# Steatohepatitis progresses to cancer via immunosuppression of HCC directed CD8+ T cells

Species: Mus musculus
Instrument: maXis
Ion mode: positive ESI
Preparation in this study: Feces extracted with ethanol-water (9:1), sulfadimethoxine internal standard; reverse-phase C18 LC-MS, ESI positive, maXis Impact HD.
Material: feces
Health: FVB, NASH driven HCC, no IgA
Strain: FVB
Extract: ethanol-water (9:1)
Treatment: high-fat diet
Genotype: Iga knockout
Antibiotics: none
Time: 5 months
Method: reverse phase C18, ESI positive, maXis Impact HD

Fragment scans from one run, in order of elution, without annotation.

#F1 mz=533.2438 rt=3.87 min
126.0209 21
217.1318 55
218.1415 16
245.1277 24
271.1129 33
360.1883 60
418.1767 100
419.1785 22
462.2620 16
480.2812 23
489.2657 25
495.2766 18
519.3832 17
530.3143 22

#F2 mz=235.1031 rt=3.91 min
153.0568 16
161.0533 15
163.0768 48
170.0550 22
172.0818 100
180.0810 20
181.0864 48
185.0713 36
189.0848 26
194.0771 64
195.1186 16
203.0826 29
211.1093 28
224.0952 17

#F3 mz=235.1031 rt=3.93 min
153.0568 12
163.0785 29
171.0773 12
172.0819 100
180.0801 39
181.0878 29
185.0730 23
190.0949 23
194.0761 61
195.1162 13
203.0799 55
211.1101 30
213.1270 16
224.0929 22

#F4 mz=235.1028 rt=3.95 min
131.9738 9
163.0749 35
171.0734 16
172.0831 100
175.0269 11
180.0784 24
181.0800 12
182.0851 9
184.0952 9
185.0723 31
194.0730 28
203.0818 14
211.1070 17
212.0868 14

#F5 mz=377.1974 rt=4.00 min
99.0804 52
111.0417 30
147.1147 29
151.1101 33
161.1282 29
163.1143 44
179.1416 33
191.1017 33
209.1180 50
210.1187 40
227.1256 60
277.2113 75
295.2255 100
375.2168 60

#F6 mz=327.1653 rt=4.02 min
91.0555 9
137.0579 11
155.1051 10
202.0854 15
203.0928 10
253.0973 8
284.1556 9
293.2045 8
309.2062 9
319.1438 12
319.6629 9
325.1685 16
325.2018 17
327.1639 100

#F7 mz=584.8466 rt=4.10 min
86.0968 8
120.0799 6
199.1810 6
201.1206 6
211.1241 10
225.1394 6
227.1727 7
343.1173 7
343.1644 100
344.1655 17
582.2563 6
582.3130 7
583.3347 7
584.8486 31

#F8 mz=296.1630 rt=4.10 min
83.0879 39
136.0729 33
169.1001 31
175.0805 32
181.1064 36
221.1033 39
236.1729 37
249.1646 48
251.1788 31
277.1079 32
277.1881 38
277.2161 33
279.1030 69
296.1613 100

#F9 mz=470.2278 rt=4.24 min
110.0705 4
156.0753 9
213.1404 4
225.1019 4
267.1122 5
285.1220 5
285.1840 8
317.1505 7
345.1436 100
346.1473 10
422.2428 8
468.1975 4
468.2491 49
470.2281 41

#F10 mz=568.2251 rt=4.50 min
393.2097 10
394.2130 5
411.2190 25
412.2232 4
429.2255 19
447.2417 13
448.2442 6
465.2579 11
509.1859 8
527.1985 38
528.1989 10
545.2077 100
546.2086 19
547.2107 7

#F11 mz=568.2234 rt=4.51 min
393.2108 32
394.2094 6
411.2192 51
412.2233 18
429.2310 43
447.2402 32
465.2462 10
509.1837 11
527.1942 71
528.2020 25
545.2069 100
546.2101 20
547.2117 8
563.2137 5

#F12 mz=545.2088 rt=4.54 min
235.1339 17
355.2623 57
356.2627 16
393.2081 35
411.2110 21
411.2959 16
429.2292 28
429.3009 62
430.2990 30
447.2451 19
527.1932 80
528.2110 30
543.1789 18
545.2079 100

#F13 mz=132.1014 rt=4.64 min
86.0967 42
87.1028 13
90.0558 8
115.0408 7
132.0997 100

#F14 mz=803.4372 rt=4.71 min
199.1474 5
247.1673 5
259.1689 6
261.1847 4
269.1881 8
313.2164 5
337.2498 5
355.2614 86
356.2620 23
373.2724 100
374.2778 25
391.2839 12
392.2894 5
705.4903 4

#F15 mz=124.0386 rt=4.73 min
80.0461 6
124.0388 100

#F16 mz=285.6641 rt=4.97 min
159.1125 9
161.1321 11
206.1125 15
215.1169 62
224.1247 100
233.1286 60
242.1300 28
251.1400 36
260.1451 46
263.1505 23
272.1536 48
274.1589 20
275.1536 9
283.1628 10

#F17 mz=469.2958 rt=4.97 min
355.2628 63
410.2562 60
419.2652 35
419.7646 30
428.2687 37
429.2307 49
437.2737 26
446.2793 55
446.7783 35
447.2392 100
457.7873 79
458.2869 46
465.2516 66
466.2516 26

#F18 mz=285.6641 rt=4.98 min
194.1011 14
206.1124 22
215.1187 44
218.1241 19
224.1234 85
233.1310 100
242.1340 71
251.0993 14
251.1414 64
260.1427 48
263.1497 45
272.1555 75
274.1529 31
283.1664 19

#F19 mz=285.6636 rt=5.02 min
135.1185 14
159.1197 13
185.1307 16
206.1156 19
215.1182 39
224.1248 100
233.1280 89
242.1347 22
251.1402 40
260.1413 53
263.1471 27
272.1555 42
274.1546 13
283.1593 23

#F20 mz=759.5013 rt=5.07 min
145.1009 16
269.1897 29
305.2063 15
315.1932 43
332.2219 16
350.2358 25
351.2132 35
355.1845 100
355.2613 91
356.1865 17
356.2646 26
373.2714 94
374.2759 28
391.2834 36

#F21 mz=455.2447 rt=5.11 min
95.0853 16
121.0995 17
123.1151 16
149.0939 23
173.1313 22
249.1807 18
357.2766 100
358.2815 27
362.2320 33
393.2213 16
409.2448 16
436.2084 14
453.2357 24
453.2888 25

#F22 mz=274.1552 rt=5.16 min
95.0836 33
111.0459 27
187.0888 27
209.1171 36
211.1161 36
224.1248 83
233.1269 42
242.1332 36
245.1442 35
255.1680 59
263.1466 100
271.1192 28
272.1482 60
274.1545 25

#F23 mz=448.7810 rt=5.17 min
133.1006 14
143.0864 15
355.2564 13
389.2654 15
411.2175 19
411.2887 15
419.2563 12
429.2329 49
437.2649 51
437.7689 32
446.2775 97
446.7809 63
447.1986 15
447.2407 100

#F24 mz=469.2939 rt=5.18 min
355.2615 22
411.2213 9
413.2995 7
429.2317 25
431.2756 20
437.2726 34
437.7745 15
446.2779 100
446.7777 31
447.2401 52
448.2435 10
448.7820 8
457.7861 7
465.2529 16

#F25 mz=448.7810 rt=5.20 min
159.1143 18
249.1767 16
353.2532 18
355.2638 33
371.2571 18
411.2217 29
419.2618 20
428.2608 26
429.2353 53
437.2739 100
437.7793 39
446.2737 95
446.7846 43
447.2421 89

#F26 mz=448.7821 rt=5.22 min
159.1144 33
353.2434 30
355.2604 43
371.2499 25
419.7708 27
428.2664 33
429.2286 41
437.2766 39
437.7805 26
438.2778 32
446.2756 65
446.7754 39
447.1962 25
447.2434 100

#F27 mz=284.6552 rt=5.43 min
123.0520 16
139.1117 16
163.1436 23
173.0937 18
188.0732 15
217.1055 15
223.1151 46
225.1154 18
232.1200 100
241.1277 35
253.1345 34
262.1436 22
271.1088 18
271.1477 25

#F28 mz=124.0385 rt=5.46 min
122.0227 3
124.0379 100

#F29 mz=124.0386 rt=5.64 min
117.9545 2
124.0385 100

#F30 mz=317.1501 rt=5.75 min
124.0757 14
165.1259 13
166.0724 13
180.1001 100
190.1334 10
222.0431 10
225.1368 10
240.0547 21
242.0687 12
258.0414 10
273.2158 12
299.2040 11
303.1681 40
315.2043 17

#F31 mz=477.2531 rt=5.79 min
75.0267 9
124.0843 5
209.1301 5
413.2374 28
414.2372 5
431.2440 19
446.3037 5
449.2540 100
450.2615 24
451.2705 9
474.3304 5
475.2303 7
475.2978 6
477.2507 22

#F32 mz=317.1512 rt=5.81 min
137.0587 11
138.0901 11
180.0683 9
180.0996 100
181.0998 10
224.0521 22
240.0497 12
263.2387 12
269.1874 11
301.2190 13
303.1718 30
304.1703 14
305.2885 9
315.1934 29

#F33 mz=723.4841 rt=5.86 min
81.0719 3
161.1306 8
233.1550 3
247.1661 3
285.1870 4
333.1984 6
339.2660 3
357.2779 100
358.2787 28
373.2680 5
375.2866 39
376.2934 14
645.3692 4
693.4701 4

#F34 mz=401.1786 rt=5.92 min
121.0927 4
131.0821 4
132.1624 4
133.1046 8
159.1156 4
172.1387 5
189.1634 5
201.1652 5
203.1471 4
255.2144 6
273.2308 6
320.1994 4
372.2096 6
401.1779 100

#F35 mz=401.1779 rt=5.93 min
101.0302 3
137.1334 3
159.1131 3
205.1585 3
209.1966 3
260.8751 2
271.2072 3
273.2193 2
275.2022 3
371.1643 3
381.2502 3
382.3220 2
399.3048 4
401.1760 100

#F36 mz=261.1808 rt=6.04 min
137.0566 16
140.0849 15
143.0842 13
161.0293 14
168.9755 11
169.0687 13
201.1126 12
205.1073 21
217.1851 13
238.0417 12
239.1266 12
254.1469 15
259.1286 13
261.1793 100

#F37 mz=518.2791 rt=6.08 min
353.2448 21
373.2703 23
389.2665 15
395.2268 23
413.2363 36
431.2466 49
432.2471 18
449.2515 41
450.2646 14
467.2693 47
468.2742 19
495.2649 100
496.2681 17
515.3716 18

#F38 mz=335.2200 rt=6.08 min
93.0702 41
110.0162 47
141.1578 36
163.1470 92
167.0708 37
197.0808 51
250.1572 36
251.1144 48
257.1479 68
287.1974 43
288.1175 37
289.2162 85
333.1607 52
333.2038 100

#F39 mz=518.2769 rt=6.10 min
271.1996 17
389.2678 22
413.2046 18
413.2389 41
414.2385 24
431.2473 68
432.2500 16
449.2569 29
467.2750 25
468.2670 17
495.2617 100
496.2625 29
515.2941 29
515.3677 18

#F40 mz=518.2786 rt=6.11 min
371.2599 35
395.2333 19
413.2337 37
414.2405 21
431.2470 49
432.2600 20
449.2593 28
450.2589 26
467.2616 20
468.2617 19
477.2702 19
495.2637 100
496.2671 40
515.3693 19

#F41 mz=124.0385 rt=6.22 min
81.0549 3
124.0383 100

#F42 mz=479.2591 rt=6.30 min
120.0801 31
133.0971 33
149.0959 40
159.0941 37
166.0865 39
184.1205 23
211.1272 21
285.1802 100
459.2826 24
460.2601 26
461.2451 45
461.3299 29
477.3286 25
479.2599 97

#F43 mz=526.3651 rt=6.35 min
95.0845 8
123.0819 9
127.1131 7
135.0841 7
142.0257 100
145.1004 8
198.0627 8
245.1939 8
311.2120 9
367.3300 14
385.3395 9
427.1962 7
487.3347 7
524.3664 8

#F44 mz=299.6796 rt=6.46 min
97.0642 15
143.0844 17
147.1183 14
183.0992 13
219.1287 14
238.1398 57
247.1391 27
248.1502 21
256.1159 17
256.1513 100
257.2493 14
258.1617 26
265.1556 68
277.1623 22

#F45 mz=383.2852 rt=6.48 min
100.0842 60
104.1067 100
149.1324 61
165.1327 60
181.1199 87
199.1486 97
199.8522 60
211.1779 61
311.2148 63
344.2148 63
345.2386 74
363.2445 73
365.2614 63
381.2322 85

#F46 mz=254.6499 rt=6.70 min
95.0838 16
107.0839 11
121.0986 12
164.0769 10
184.0901 10
204.1092 10
209.0881 12
216.1256 17
225.1318 82
233.1258 16
234.1354 100
236.8422 16
237.1410 24
243.1413 36

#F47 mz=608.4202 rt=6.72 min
189.1620 7
195.1388 8
357.2769 80
358.2801 26
395.2230 13
413.2390 17
414.2447 7
431.2448 31
432.2493 12
447.2496 8
449.2572 48
450.2565 11
467.2658 20
608.4207 100

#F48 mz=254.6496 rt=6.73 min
81.0675 7
95.0874 10
151.0671 8
157.0691 7
177.0880 6
179.0866 6
199.0651 9
213.0977 6
217.1533 6
225.1306 100
234.1376 68
237.1405 8
243.1429 13
246.1429 10

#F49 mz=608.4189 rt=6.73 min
357.2757 90
358.2809 27
395.2257 13
413.2393 19
414.2405 20
429.2302 8
431.2455 25
432.2559 12
447.2394 8
449.2572 45
450.2610 14
467.2670 26
468.2687 10
608.4207 100

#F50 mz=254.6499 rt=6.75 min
121.1043 14
133.1014 13
170.0848 28
184.0932 19
190.0948 12
191.0969 12
197.0984 16
207.0986 13
207.1189 14
216.1251 34
225.1327 100
234.1346 50
243.1429 30
246.1494 32

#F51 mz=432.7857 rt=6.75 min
221.1502 17
357.2767 100
358.2781 27
395.2225 24
403.2654 23
412.2711 84
412.7741 57
413.2356 59
413.2789 24
414.2317 19
421.2757 63
421.7785 45
422.2790 16
431.2420 78

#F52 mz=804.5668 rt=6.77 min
329.2435 19
347.2546 6
357.2763 25
358.2787 7
410.2665 6
410.3275 7
411.2136 6
413.2654 10
414.2738 4
415.2799 100
416.2843 19
433.2887 12
608.4156 14
608.9236 8

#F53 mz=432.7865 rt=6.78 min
149.1320 21
161.1321 17
357.2783 100
358.2815 15
369.2318 24
396.2297 19
396.3199 18
412.2815 71
412.7724 29
413.2353 50
413.2971 17
421.2772 46
421.7746 25
431.2515 75

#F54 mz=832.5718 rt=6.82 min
268.2620 3
299.2556 38
300.2628 10
357.2763 10
358.2756 3
375.2825 3
379.2236 3
383.2927 3
422.2658 8
437.1935 8
440.2024 3
440.2759 100
441.2797 22
442.2854 3

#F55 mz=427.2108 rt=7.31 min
99.0845 18
116.0814 23
123.1151 20
131.0842 19
175.1462 19
183.1193 18
185.1385 19
191.1016 19
239.1902 20
389.2599 26
391.6861 19
405.1759 20
425.3445 20
427.2124 100

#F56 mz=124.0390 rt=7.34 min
96.0437 4
124.0392 100

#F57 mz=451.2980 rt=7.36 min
76.0223 8
95.0874 6
149.1303 12
162.0238 7
179.0471 28
180.0494 4
216.0614 7
273.2552 8
282.2767 14
313.2726 100
314.2751 9
393.2359 8
436.2817 20
451.2984 11

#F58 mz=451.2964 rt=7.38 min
142.0255 2
149.1339 2
155.0089 4
162.0215 3
179.0465 9
216.0600 3
239.2333 4
282.2784 8
283.2824 2
313.2718 100
314.2776 12
393.2377 5
436.2813 17
437.2797 3

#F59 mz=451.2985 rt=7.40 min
142.0243 2
155.0083 5
162.0211 4
173.0215 2
179.0448 3
216.0572 4
239.2345 2
282.2776 10
313.2710 100
314.2758 15
393.2374 5
394.2378 2
436.2795 24
437.2808 2

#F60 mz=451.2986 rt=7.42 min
81.0711 2
155.0107 7
162.0208 2
173.0196 4
179.0458 8
216.0596 3
229.0456 3
282.2786 9
283.2762 3
313.2720 100
314.2747 16
393.2399 4
436.2798 31
451.3010 5

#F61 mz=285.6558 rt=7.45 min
118.9187 49
136.9282 41
152.0118 100
152.0565 61
154.9458 82
190.9631 47
241.0575 57
247.1146 41
256.1239 68
265.1367 95
273.0574 41
276.0128 45
276.8820 61
277.1427 41

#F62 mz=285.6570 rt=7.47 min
97.1004 45
104.1091 45
112.9911 41
156.9815 42
175.1461 44
184.0715 73
219.2123 44
228.9782 100
241.2444 50
249.0202 53
255.8523 48
265.1133 42
267.7985 59
277.1497 88

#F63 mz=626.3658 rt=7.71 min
155.0113 19
188.0948 11
225.0121 16
243.0264 16
286.0677 88
292.2988 49
293.2985 12
310.3098 11
390.2726 13
534.3109 16
535.3220 12
542.3198 16
623.3918 23
626.3688 100

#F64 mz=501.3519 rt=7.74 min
104.1067 3
111.0790 3
140.0719 3
155.0122 3
313.2719 12
363.2869 3
443.2577 4
459.2395 3
480.3412 4
498.2556 4
498.3892 3
499.3242 5
499.3868 8
501.3560 100

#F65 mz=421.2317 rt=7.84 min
81.0703 16
91.0609 12
133.0994 20
149.1431 10
165.0906 12
275.1980 13
319.1973 14
321.1500 21
357.2324 11
383.2994 15
402.2926 11
419.1797 79
419.3154 22
421.2368 100

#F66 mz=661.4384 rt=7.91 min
183.1436 4
210.9675 3
229.1537 100
230.1534 7
255.2130 3
315.2007 3
337.2739 3
339.2909 12
340.2965 4
345.1931 3
389.1833 7
647.2994 5
659.3298 4
661.4357 29

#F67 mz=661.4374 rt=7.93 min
86.0962 3
149.1316 4
155.0122 3
161.1329 4
229.1530 100
230.1547 15
317.0583 4
339.2879 18
361.1195 3
367.2772 4
389.1788 5
391.1473 4
659.3936 3
661.4332 27

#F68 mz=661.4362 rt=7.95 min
195.0887 5
229.1191 6
229.1529 100
230.1571 15
231.1620 7
255.1783 5
263.8763 4
337.2769 5
339.2916 16
340.3012 7
389.1849 6
647.2917 7
659.3550 5
661.4366 40

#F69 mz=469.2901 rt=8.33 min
75.0463 26
98.9844 16
119.0835 18
155.0091 100
156.0067 19
157.0971 16
173.0199 32
229.0494 84
297.2846 16
322.1167 15
328.1945 14
403.1838 19
453.3210 15
469.2856 83

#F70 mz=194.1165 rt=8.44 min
135.0437 13
149.0041 12
150.0892 9
152.1161 14
166.0874 5
194.1145 100

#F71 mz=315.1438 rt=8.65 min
137.0457 11
149.1329 11
151.0737 21
185.0193 13
187.0058 10
190.1672 9
230.9852 9
255.1244 21
256.1254 17
263.1448 11
264.1642 18
271.1676 11
306.1623 11
315.1455 100

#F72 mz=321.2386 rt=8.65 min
81.0686 5
159.0852 5
166.0924 6
167.0229 5
178.9686 6
232.0351 5
254.9807 6
295.1783 8
305.2561 7
309.1854 9
311.0687 5
313.2960 5
319.2238 13
321.2351 100

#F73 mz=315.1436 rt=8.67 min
83.0862 10
97.0995 12
102.9639 14
106.0742 11
119.0921 15
185.0583 17
221.1434 13
281.1600 11
285.1393 16
295.1429 11
299.2560 17
313.2354 12
313.2676 20
315.1396 100

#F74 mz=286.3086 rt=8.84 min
85.0974 11
87.0476 19
148.9598 10
151.1086 10
154.9428 10
212.9845 15
219.1490 11
227.1149 16
233.1281 16
240.9008 10
244.1165 15
248.1083 10
284.3235 9
286.3112 100

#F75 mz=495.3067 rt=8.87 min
98.9820 15
126.0248 17
146.1050 16
338.6739 14
341.3040 100
342.3104 27
421.2635 15
449.3822 14
455.2623 14
477.3018 18
478.3236 20
492.3283 25
493.3304 17
495.3065 29

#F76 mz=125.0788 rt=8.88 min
78.0346 49
80.0485 100
84.9647 45
108.0447 47

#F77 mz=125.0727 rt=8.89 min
84.9583 40
110.9389 31
115.9620 41
125.0707 100

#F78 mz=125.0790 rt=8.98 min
84.9553 33
97.0381 26
99.0035 50
125.0782 100

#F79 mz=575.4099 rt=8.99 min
145.0878 18
148.0030 6
265.0407 18
279.2255 7
313.2725 11
335.1370 5
415.2250 6
433.2333 10
435.3201 5
538.3019 6
555.3541 6
572.4078 5
573.3904 13
575.4108 100

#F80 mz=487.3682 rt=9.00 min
165.0439 5
197.0700 4
219.1403 5
234.0773 5
279.1168 5
313.2145 4
337.1980 5
425.2522 4
430.2179 4
467.2558 5
469.3525 7
473.3576 7
485.3199 36
487.3649 100

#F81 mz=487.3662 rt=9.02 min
115.0434 3
159.1153 3
234.0860 3
300.6917 3
304.1999 4
311.8771 5
332.2831 3
429.2307 4
481.2521 3
484.4106 3
485.2378 4
485.2858 15
485.3238 28
487.3626 100

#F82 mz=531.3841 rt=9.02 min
97.9910 7
106.0626 9
151.0413 6
165.1255 6
194.9983 14
299.1503 6
342.2971 10
351.1865 9
393.2308 7
528.2815 17
529.3006 28
529.3519 32
529.4207 7
531.3796 100

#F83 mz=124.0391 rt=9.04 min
113.9647 4
124.0391 100

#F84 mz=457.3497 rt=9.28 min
111.0773 6
113.0635 10
205.0804 6
271.2915 7
281.1170 6
332.9786 7
374.1917 8
397.2681 7
401.6971 6
413.2922 7
422.2357 6
447.2414 7
455.3590 7
457.3518 100

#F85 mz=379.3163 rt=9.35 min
126.0306 51
159.0498 10
236.1061 14
236.1351 14
237.1558 13
245.1415 10
255.1567 12
290.1980 11
303.0061 10
317.1937 12
345.1518 13
377.2125 16
377.2630 20
379.3159 100

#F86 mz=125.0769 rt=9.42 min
80.0520 100

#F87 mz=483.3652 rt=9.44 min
106.0656 4
115.0369 9
149.0010 2
154.9549 3
161.1297 2
169.0575 2
260.1790 2
301.1381 2
313.2692 3
395.2488 2
439.2439 3
480.3519 4
481.3634 23
483.3648 100

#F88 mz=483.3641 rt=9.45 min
99.0520 2
115.0347 6
216.1331 2
221.1490 2
299.0588 3
318.0968 2
391.3138 2
401.2970 2
465.2989 2
480.3381 3
481.2616 3
481.2960 5
481.3659 33
483.3647 100

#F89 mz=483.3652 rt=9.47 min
115.0346 3
163.1045 1
258.1588 1
259.1264 1
260.0308 1
298.0791 1
313.2851 1
391.3129 1
452.3568 1
455.3141 1
480.2952 1
480.3537 1
481.3642 11
483.3636 100

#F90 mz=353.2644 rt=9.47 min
75.0618 11
149.0121 11
178.0922 11
184.0751 32
213.1676 16
237.1328 14
245.1065 11
294.7101 14
303.7397 17
329.1722 12
331.1505 11
331.2172 15
334.7379 12
353.2644 100

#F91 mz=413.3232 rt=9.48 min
104.0578 4
137.1311 7
139.0494 7
146.0523 5
175.1460 5
179.0836 4
184.9330 4
231.1439 9
242.9651 4
250.1694 6
312.1909 5
331.2252 9
411.2754 6
413.3224 100
